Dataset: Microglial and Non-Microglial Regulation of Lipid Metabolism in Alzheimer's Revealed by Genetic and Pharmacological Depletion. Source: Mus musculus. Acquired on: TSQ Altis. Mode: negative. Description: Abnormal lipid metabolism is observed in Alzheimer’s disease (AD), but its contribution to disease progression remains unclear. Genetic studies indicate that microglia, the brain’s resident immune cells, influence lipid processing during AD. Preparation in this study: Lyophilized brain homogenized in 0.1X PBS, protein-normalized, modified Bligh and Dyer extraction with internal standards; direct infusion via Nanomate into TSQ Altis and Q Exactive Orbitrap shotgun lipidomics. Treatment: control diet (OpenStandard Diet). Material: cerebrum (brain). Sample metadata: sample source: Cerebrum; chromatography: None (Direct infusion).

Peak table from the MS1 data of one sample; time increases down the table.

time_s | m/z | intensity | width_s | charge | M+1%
38 | 876.4 | 2.5e4 | 13 | - | -
38 | 925.7 | 2.5e4 | 3 | - | -
38 | 895.1 | 1.6e4 | 11 | - | -
39 | 926.6 | 2.8e4 | 19 | - | -
39 | 994.7 | 2.5e4 | 6 | - | -
39 | 857.1 | 2.4e4 | 9 | - | -
39 | 872.4 | 2.2e4 | 14 | - | -
39 | 861.3 | 2.0e4 | 5 | - | -
39 | 936.9 | 1.9e4 | 7 | - | -
39 | 894.3 | 1.7e4 | 8 | - | -
40 | 736.5 | 3.0e4 | 10 | - | -
40 | 653.5 | 2.9e4 | 11 | - | -
40 | 822.2 | 2.9e4 | 6 | - | -
40 | 717.4 | 2.8e4 | 11 | - | -
40 | 657.6 | 2.8e4 | 4 | - | -
40 | 929.3 | 2.4e4 | 7 | 1 | 77
40 | 917.6 | 2.2e4 | 5 | 1 | 80
40 | 800.2 | 2.2e4 | 20 | - | -
40 | 928.4 | 2.1e4 | 4 | - | -
40 | 867.7 | 1.6e4 | 4 | - | -
40 | 977.1 | 1.3e4 | 6 | - | -
41 | 682.3 | 2.9e4 | 7 | - | -
41 | 651.8 | 2.8e4 | 9 | - | -
41 | 655.0 | 2.7e4 | 14 | - | -
41 | 922.8 | 2.7e4 | 6 | - | -
41 | 753.9 | 2.6e4 | 9 | - | -
41 | 881.1 | 2.5e4 | 8 | - | -
41 | 921.9 | 2.3e4 | 5 | - | -
41 | 817.4 | 2.3e4 | 8 | - | -
41 | 972.1 | 2.2e4 | 10 | - | -
41 | 974.1 | 2.1e4 | 7 | - | -
41 | 866.3 | 2.0e4 | 10 | - | -
41 | 875.7 | 1.8e4 | 14 | - | -
41 | 629.5 | 1.7e4 | 4 | - | -
41 | 869.1 | 1.7e4 | 6 | - | -
42 | 996.8 | 3.0e4 | 5 | - | -
42 | 634.6 | 3.0e4 | 7 | - | -
42 | 908.0 | 2.9e4 | 2 | - | -
42 | 890.4 | 2.8e4 | 11 | - | -
42 | 970.2 | 2.6e4 | 22 | - | -
42 | 921.5 | 2.6e4 | 9 | - | -
42 | 896.5 | 2.5e4 | 13 | - | -
42 | 923.5 | 2.5e4 | 10 | - | -
42 | 995.5 | 2.3e4 | 5 | - | -
42 | 695.7 | 2.1e4 | 14 | - | -
42 | 978.2 | 2.1e4 | 3 | - | -
42 | 931.4 | 1.5e4 | 6 | - | -
42 | 739.1 | 2.8e4 | 6 | - | -
42 | 950.6 | 2.8e4 | 7 | 1 | 63
42 | 768.6 | 2.7e4 | 6 | - | -
42 | 826.3 | 2.7e4 | 12 | - | -
42 | 674.3 | 2.5e4 | 7 | - | -
42 | 718.7 | 2.3e4 | 4 | - | -
42 | 852.5 | 2.3e4 | 4 | - | -
42 | 864.0 | 2.2e4 | 6 | - | -
42 | 815.6 | 2.2e4 | 6 | - | -
42 | 986.0 | 2.2e4 | 5 | - | -
42 | 967.9 | 2.1e4 | 10 | - | -
42 | 873.1 | 2.1e4 | 9 | - | -
42 | 966.3 | 2.1e4 | 10 | - | -
43 | 850.9 | 2.9e4 | 6 | - | -
43 | 983.7 | 2.8e4 | 7 | - | -
43 | 820.4 | 2.8e4 | 10 | - | -
43 | 927.2 | 2.3e4 | 8 | - | -
43 | 798.2 | 2.2e4 | 6 | - | -
43 | 979.0 | 2.2e4 | 4 | - | -
43 | 961.8 | 1.8e4 | 2 | - | -
43 | 929.6 | 1.7e4 | 3 | - | -
43 | 731.5 | 1.7e4 | 3 | - | -
44 | 917.3 | 2.9e4 | 6 | - | -
44 | 993.1 | 2.5e4 | 2 | - | -
44 | 925.6 | 2.5e4 | 7 | - | -
44 | 669.7 | 2.5e4 | 6 | - | -
44 | 817.0 | 2.2e4 | 12 | - | -
44 | 958.2 | 2.1e4 | 3 | - | -
44 | 948.8 | 2.1e4 | 4 | - | -
44 | 866.7 | 2.0e4 | 20 | - | -
44 | 972.9 | 2.0e4 | 5 | - | -
44 | 956.1 | 1.8e4 | 8 | - | -
44 | 802.7 | 1.6e4 | 5 | - | -
44 | 896.0 | 1.2e4 | 10 | - | -
45 | 649.7 | 2.9e4 | 11 | - | -
45 | 741.0 | 2.9e4 | 6 | - | -
45 | 745.0 | 2.6e4 | 5 | - | -
45 | 969.3 | 2.5e4 | 13 | - | -
45 | 924.3 | 2.3e4 | 9 | - | -
45 | 854.1 | 2.2e4 | 5 | - | -
45 | 711.3 | 2.1e4 | 7 | - | -
45 | 972.5 | 2.0e4 | 8 | - | -
45 | 804.0 | 2.0e4 | 6 | - | -
45 | 991.3 | 1.7e4 | 15 | - | -
45 | 910.8 | 1.5e4 | 5 | - | -
46 | 754.9 | 3.0e4 | 7 | - | -
46 | 949.8 | 2.7e4 | 5 | - | -
46 | 665.7 | 2.7e4 | 3 | - | -
46 | 759.1 | 2.7e4 | 16 | - | -
46 | 849.0 | 2.5e4 | 11 | - | -
46 | 611.5 | 2.5e4 | 5 | - | -
46 | 622.3 | 2.4e4 | 6 | - | -
46 | 879.3 | 2.4e4 | 15 | - | -
